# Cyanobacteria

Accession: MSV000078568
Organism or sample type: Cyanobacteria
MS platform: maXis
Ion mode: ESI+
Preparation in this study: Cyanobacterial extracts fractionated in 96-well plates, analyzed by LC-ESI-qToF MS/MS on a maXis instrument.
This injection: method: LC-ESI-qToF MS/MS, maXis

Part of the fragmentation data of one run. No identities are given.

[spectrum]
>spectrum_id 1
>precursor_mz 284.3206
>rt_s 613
[97.0668,82]
[105.0676,74]
[109.0975,86]
[144.1400,100]
[163.1440,93]
[190.9132,82]
[198.9816,74]
[201.1151,93]
[216.9274,77]
[221.8527,77]

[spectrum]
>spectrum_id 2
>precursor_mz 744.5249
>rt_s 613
[148.0777,37]
[192.1057,39]
[294.9384,41]
[385.1974,35]
[407.3073,36]
[488.2492,100]
[490.8414,38]
[628.4747,35]
[740.4796,35]
[741.4642,41]

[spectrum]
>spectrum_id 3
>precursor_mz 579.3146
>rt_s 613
[226.9493,54]
[420.2256,38]
[452.2156,47]
[503.2413,100]
[504.2426,52]
[535.2748,73]
[536.2660,39]
[551.2745,36]
[576.8708,35]
[577.3873,35]

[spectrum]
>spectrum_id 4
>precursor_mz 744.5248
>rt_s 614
[158.9644,36]
[184.0725,24]
[205.1025,21]
[226.9472,29]
[488.2529,100]
[490.2618,41]
[540.8958,32]
[585.0172,24]
[736.8547,22]
[741.4257,29]

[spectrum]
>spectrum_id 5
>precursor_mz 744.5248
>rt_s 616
[112.1194,61]
[158.9668,56]
[184.0737,56]
[196.0588,65]
[226.9532,56]
[243.9586,69]
[472.9007,61]
[488.2622,100]
[646.1271,60]
[740.4448,79]

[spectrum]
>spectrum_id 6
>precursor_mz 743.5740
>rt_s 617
[200.9475,80]
[242.9246,59]
[385.2047,56]
[488.2555,50]
[494.5748,71]
[523.5984,46]
[540.8783,62]
[638.8431,46]
[740.4692,63]
[741.4690,100]

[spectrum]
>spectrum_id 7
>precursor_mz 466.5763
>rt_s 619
[135.0494,77]
[187.0780,77]
[226.9506,80]
[242.2884,98]
[324.2161,77]
[357.1352,86]
[452.4808,96]
[459.1596,100]
[460.1794,82]
[465.0674,86]

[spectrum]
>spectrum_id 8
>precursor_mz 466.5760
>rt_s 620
[157.8030,69]
[226.9524,84]
[236.1380,59]
[242.2893,100]
[243.0810,58]
[283.3170,65]
[293.1447,74]
[309.0797,59]
[333.2006,63]
[402.1885,63]

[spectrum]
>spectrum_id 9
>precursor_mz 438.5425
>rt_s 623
[185.8901,68]
[194.9598,63]
[211.0529,65]
[253.8688,57]
[301.1796,71]
[340.2025,75]
[371.1524,69]
[435.3033,61]
[435.4777,60]
[436.4850,100]

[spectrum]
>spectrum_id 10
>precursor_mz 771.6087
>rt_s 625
[158.8964,17]
[226.9507,100]
[362.9216,60]
[430.9094,73]
[431.9177,18]
[498.9002,83]
[566.8890,41]
[634.8702,47]
[702.8701,21]
[769.5197,22]

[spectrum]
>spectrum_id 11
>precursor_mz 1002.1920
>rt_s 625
[226.9524,14]
[286.8501,9]
[320.8699,10]
[388.8494,9]
[430.9160,11]
[494.5643,100]
[495.5660,19]
[496.5644,10]
[522.5981,10]
[867.2420,9]

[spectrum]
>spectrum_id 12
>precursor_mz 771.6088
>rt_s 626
[226.9507,61]
[362.9221,31]
[430.9133,62]
[498.8968,100]
[522.5980,21]
[566.8865,42]
[634.8789,23]
[702.8677,27]
[768.5533,25]
[769.5162,34]

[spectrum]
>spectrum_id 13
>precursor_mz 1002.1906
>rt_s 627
[226.9545,9]
[242.9251,12]
[362.9259,11]
[430.9099,8]
[494.5616,100]
[495.5655,22]
[496.5641,11]
[702.8677,10]
[711.1680,7]
[873.1290,7]

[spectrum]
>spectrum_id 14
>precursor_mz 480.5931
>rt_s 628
[116.1092,97]
[144.0011,67]
[173.0734,75]
[175.9546,73]
[207.1774,66]
[226.9468,81]
[243.2902,73]
[308.2488,67]
[370.7352,72]
[452.7242,100]

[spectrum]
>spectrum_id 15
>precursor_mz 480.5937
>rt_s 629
[226.9515,83]
[239.1521,100]
[242.2758,100]
[243.2874,87]
[252.8813,88]
[254.2788,100]
[369.6674,77]
[377.2703,79]
[436.5034,100]
[446.0847,83]

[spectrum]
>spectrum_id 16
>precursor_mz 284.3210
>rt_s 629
[150.1258,96]
[173.0893,100]
[217.1176,78]
[266.2837,57]
[268.1135,71]

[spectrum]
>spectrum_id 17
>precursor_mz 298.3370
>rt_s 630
[135.0559,49]
[155.1014,67]
[184.8872,100]
[252.8741,54]
[256.9067,79]
[258.2762,64]
[258.9201,49]
[276.2984,48]
[296.2820,42]

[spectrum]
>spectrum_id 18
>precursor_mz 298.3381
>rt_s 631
[99.9702,35]
[126.1247,29]
[184.8853,100]
[196.2037,26]
[217.8603,35]
[219.1340,33]
[250.9928,25]
[252.8943,25]
[255.8969,27]
[280.2990,29]

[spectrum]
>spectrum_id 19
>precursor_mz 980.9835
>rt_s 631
[200.9484,7]
[226.9520,16]
[242.9216,13]
[243.9400,7]
[430.9316,8]
[437.1485,9]
[439.8822,7]
[494.5644,100]
[495.5675,44]
[498.0359,7]

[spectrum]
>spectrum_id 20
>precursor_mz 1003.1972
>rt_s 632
[226.9500,27]
[430.9204,10]
[456.8430,7]
[464.4313,7]
[494.5674,100]
[495.5668,81]
[496.5740,18]
[522.5989,22]
[702.9199,9]
[770.9197,7]

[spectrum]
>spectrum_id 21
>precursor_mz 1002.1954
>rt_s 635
[158.9684,8]
[226.9547,16]
[288.9134,5]
[456.8358,6]
[494.5662,100]
[495.5665,46]
[496.5749,6]
[498.8955,7]
[522.5880,6]
[887.2412,5]

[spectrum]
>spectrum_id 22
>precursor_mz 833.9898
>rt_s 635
[226.9533,30]
[294.9430,7]
[362.9154,5]
[430.9180,8]
[493.4060,5]
[494.5647,100]
[495.5681,28]
[496.5726,5]
[522.5930,5]
[702.8597,8]

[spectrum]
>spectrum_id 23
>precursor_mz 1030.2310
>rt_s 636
[158.9602,8]
[159.9897,6]
[226.9526,24]
[494.5656,17]
[495.5658,8]
[496.5829,7]
[522.5977,100]
[523.5970,31]
[524.6046,11]
[960.2289,6]

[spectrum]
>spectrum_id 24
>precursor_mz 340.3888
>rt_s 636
[109.1037,23]
[136.1290,26]
[147.1106,23]
[254.2539,39]
[269.1055,31]
[296.2864,36]
[303.3134,23]
[321.3136,49]
[322.3301,32]
[338.3410,100]

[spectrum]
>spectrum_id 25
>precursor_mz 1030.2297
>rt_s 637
[226.9472,10]
[358.8893,8]
[494.5684,24]
[495.5679,27]
[518.3384,8]
[522.5965,100]
[523.5974,61]
[524.6005,21]
[776.4667,8]
[973.3965,9]

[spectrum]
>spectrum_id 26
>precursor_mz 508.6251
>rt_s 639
[226.9476,89]
[256.2620,72]
[256.2962,80]
[257.2517,43]
[284.2954,100]
[285.3055,46]
[365.1175,46]
[430.3312,48]
[441.2967,65]
[506.5687,54]

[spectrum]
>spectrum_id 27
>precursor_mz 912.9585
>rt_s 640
[226.9499,21]
[265.9696,7]
[430.9158,7]
[494.5664,100]
[494.6845,8]
[495.5706,39]
[496.5718,20]
[522.5997,12]
[909.6650,7]
[910.6515,8]

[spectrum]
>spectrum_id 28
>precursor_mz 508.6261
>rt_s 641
[256.2616,67]
[270.3179,77]
[284.2954,49]
[301.8511,35]
[308.8894,100]
[371.1637,60]
[462.4909,42]
[505.3224,37]
[506.2639,58]
[506.5663,71]

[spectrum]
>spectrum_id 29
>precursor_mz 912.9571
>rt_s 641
[226.9493,14]
[291.1264,9]
[362.9495,8]
[438.4962,10]
[494.5660,100]
[495.5690,45]
[496.5745,12]
[497.5789,12]
[522.5963,13]
[909.6517,8]

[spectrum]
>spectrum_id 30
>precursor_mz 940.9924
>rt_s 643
[226.9511,38]
[353.9417,9]
[430.9109,13]
[438.5036,25]
[466.2135,12]
[494.5699,9]
[522.5967,100]
[523.6026,28]
[524.6043,16]
[937.5521,15]

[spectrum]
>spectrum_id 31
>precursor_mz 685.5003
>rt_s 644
[200.9491,53]
[226.9525,97]
[252.8824,44]
[378.9125,53]
[430.9147,46]
[494.5585,53]
[495.5632,55]
[523.6002,49]
[683.4305,100]
[685.4965,73]

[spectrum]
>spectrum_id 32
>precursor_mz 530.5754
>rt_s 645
[158.9642,26]
[226.9505,100]
[362.9188,14]
[377.1584,12]
[380.2216,10]
[395.7430,12]
[420.7904,10]
[430.9117,15]
[523.3661,12]
[528.2880,13]

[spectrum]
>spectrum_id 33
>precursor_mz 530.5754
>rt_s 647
[158.9618,22]
[160.2035,26]
[226.9516,100]
[249.1704,30]
[273.1518,24]
[302.8611,28]
[430.9025,34]
[466.2381,24]
[515.2395,22]
[528.5413,34]

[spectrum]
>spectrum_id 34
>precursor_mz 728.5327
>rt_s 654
[176.1060,19]
[184.8864,20]
[226.9518,34]
[252.8755,29]
[456.8371,17]
[472.2587,100]
[474.2635,35]
[592.8072,27]
[685.4367,79]
[686.4484,29]

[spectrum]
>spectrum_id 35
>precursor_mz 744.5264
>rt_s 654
[174.9459,71]
[200.9503,82]
[273.1460,50]
[430.9199,100]
[460.2613,88]
[480.8981,58]
[488.2495,62]
[494.5677,84]
[559.4941,56]
[742.4199,82]

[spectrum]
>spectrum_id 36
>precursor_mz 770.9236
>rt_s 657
[158.9647,20]
[226.9522,100]
[294.9421,15]
[362.9294,58]
[430.9139,63]
[431.9233,16]
[498.9025,81]
[499.9032,13]
[566.8907,59]
[634.8777,27]

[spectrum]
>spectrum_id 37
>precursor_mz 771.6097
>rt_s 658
[158.9628,26]
[226.9530,100]
[362.9238,34]
[363.9410,15]
[430.9165,81]
[498.9020,54]
[566.8911,38]
[634.8815,28]
[767.5175,16]
[769.5309,29]

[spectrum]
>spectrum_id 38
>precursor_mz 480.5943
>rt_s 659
[129.9849,40]
[270.3222,37]
[374.8295,41]
[417.3012,37]
[441.3019,100]
[463.3831,48]
[475.8415,37]
[476.2062,47]
[477.2912,55]
[478.4845,37]

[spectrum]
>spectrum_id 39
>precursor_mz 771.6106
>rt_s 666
[158.9622,27]
[226.9508,100]
[263.1225,22]
[362.9239,43]
[430.9131,64]
[498.9041,51]
[566.8917,26]
[634.8795,23]

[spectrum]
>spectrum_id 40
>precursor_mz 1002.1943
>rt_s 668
[226.9530,15]
[362.9255,8]
[388.8495,9]
[430.9145,9]
[494.5615,100]
[495.5681,73]
[496.5694,9]
[522.5820,9]
[522.6223,11]
[523.5958,9]

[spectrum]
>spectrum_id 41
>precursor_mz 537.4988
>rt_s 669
[132.9887,55]
[226.9484,100]
[362.9301,56]
[438.5089,64]
[471.7863,49]
[492.5465,69]
[531.5219,50]
[532.4664,49]
[535.3739,56]
[535.9021,42]

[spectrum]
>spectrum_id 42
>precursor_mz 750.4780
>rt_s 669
[226.9504,10]
[709.3765,100]
[709.4570,6]
[710.3799,49]
[711.3757,52]
[712.3787,18]
[713.5255,9]
[746.8347,13]
[747.8448,16]
[748.8343,7]

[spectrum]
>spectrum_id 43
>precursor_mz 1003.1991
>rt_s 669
[226.9499,31]
[362.9285,9]
[430.9055,12]
[456.8402,9]
[494.5612,100]
[495.5664,31]
[496.5735,16]
[523.6033,10]
[566.8766,11]
[702.8577,12]

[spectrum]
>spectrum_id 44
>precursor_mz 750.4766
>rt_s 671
[226.9518,6]
[693.3508,7]
[695.3451,7]
[709.3806,100]
[710.3836,42]
[711.3803,42]
[712.3820,21]
[746.8439,4]
[747.8495,9]
[748.8577,8]

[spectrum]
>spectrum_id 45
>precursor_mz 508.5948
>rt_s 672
[254.2786,43]
[256.2643,80]
[257.3125,44]
[270.3163,83]
[284.2911,62]
[371.1602,50]
[439.1465,73]
[441.2896,47]
[506.2632,100]
[506.5623,40]

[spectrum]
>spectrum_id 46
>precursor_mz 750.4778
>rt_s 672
[494.5637,5]
[693.3541,7]
[695.3450,5]
[709.3832,100]
[710.3839,41]
[711.3823,45]
[712.3841,24]
[746.8445,4]
[747.8563,6]
[748.8583,5]

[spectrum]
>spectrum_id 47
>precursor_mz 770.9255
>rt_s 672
[158.9631,39]
[226.9514,75]
[362.9249,40]
[430.9166,100]
[473.0734,20]
[498.8969,43]
[566.8924,22]
[634.8879,20]
[702.8455,50]
[767.5135,30]

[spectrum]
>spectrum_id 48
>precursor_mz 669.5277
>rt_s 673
[136.1498,31]
[159.0009,39]
[227.0068,100]
[227.0432,30]
[363.0128,83]
[431.0213,64]
[512.7954,35]
[567.0320,49]
[667.2818,30]
[667.5572,26]

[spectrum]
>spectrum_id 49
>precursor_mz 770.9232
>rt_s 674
[159.0000,16]
[227.0065,100]
[363.0121,13]
[363.3394,11]
[431.0166,24]
[473.1941,13]
[499.0219,42]
[567.0176,36]
[612.4375,11]
[767.7012,11]

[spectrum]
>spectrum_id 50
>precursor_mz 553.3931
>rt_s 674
[352.8822,6]
[441.3280,8]
[442.3278,8]
[497.3982,100]
[498.4027,43]
[499.4011,13]
[508.6642,9]
[550.7599,9]
[551.4711,10]
[551.7615,14]

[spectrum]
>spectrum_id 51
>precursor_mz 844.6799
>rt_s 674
[200.9974,53]
[227.0085,64]
[291.2659,49]
[363.0132,39]
[431.0213,67]
[456.9721,39]
[522.7197,45]
[841.8900,100]
[841.9999,45]
[842.8990,72]

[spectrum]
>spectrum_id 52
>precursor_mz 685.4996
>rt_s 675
[159.0365,26]
[184.9734,37]
[227.0598,95]
[263.2550,39]
[270.1397,26]
[381.0798,27]
[437.3663,27]
[495.8390,27]
[522.8434,32]
[683.7607,100]

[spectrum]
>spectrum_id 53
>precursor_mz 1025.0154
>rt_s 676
[227.0597,21]
[494.8028,100]
[495.8022,39]
[496.8083,19]
[499.1606,14]
[522.8497,35]
[523.8469,16]
[591.8065,12]
[802.7764,13]
[963.1456,12]

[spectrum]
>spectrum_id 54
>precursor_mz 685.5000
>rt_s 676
[227.0600,96]
[295.0796,34]
[363.1158,49]
[431.1154,54]
[638.8430,32]
[651.1878,38]
[682.9619,35]
[683.7554,100]
[683.8121,79]
[683.9557,42]

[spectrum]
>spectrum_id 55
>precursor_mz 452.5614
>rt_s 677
[128.1289,56]
[138.9186,56]
[217.0284,100]
[247.8936,58]
[324.2347,51]
[363.1121,69]
[365.3039,82]
[393.3984,53]
[450.4579,54]
[450.6874,64]

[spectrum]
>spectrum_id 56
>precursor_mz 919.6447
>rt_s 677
[159.0377,68]
[227.0632,71]
[491.4768,65]
[506.5054,84]
[520.5232,54]
[535.4830,100]
[578.5687,83]
[605.5568,51]
[609.5646,55]
[623.5740,69]

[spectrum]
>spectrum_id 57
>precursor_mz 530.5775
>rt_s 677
[159.0422,42]
[187.2300,21]
[194.0704,21]
[227.0605,100]
[363.0987,22]
[460.4973,20]
[521.6180,23]
[521.9199,23]
[528.8109,55]
[530.5702,22]

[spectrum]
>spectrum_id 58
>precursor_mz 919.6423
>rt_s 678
[227.0598,72]
[491.4832,37]
[518.4764,61]
[519.5193,35]
[535.4984,37]
[536.4984,40]
[563.5385,81]
[578.5676,100]
[579.5620,47]
[591.5458,35]

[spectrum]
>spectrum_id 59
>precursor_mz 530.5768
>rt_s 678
[75.0063,22]
[122.1552,21]
[159.0396,22]
[221.0526,21]
[227.0599,100]
[295.1071,20]
[420.9968,19]
[510.7369,24]
[513.4919,19]
[528.6674,25]

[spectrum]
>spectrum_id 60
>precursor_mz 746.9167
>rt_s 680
[693.6847,5]
[709.7245,100]
[710.7278,33]
[711.7254,14]
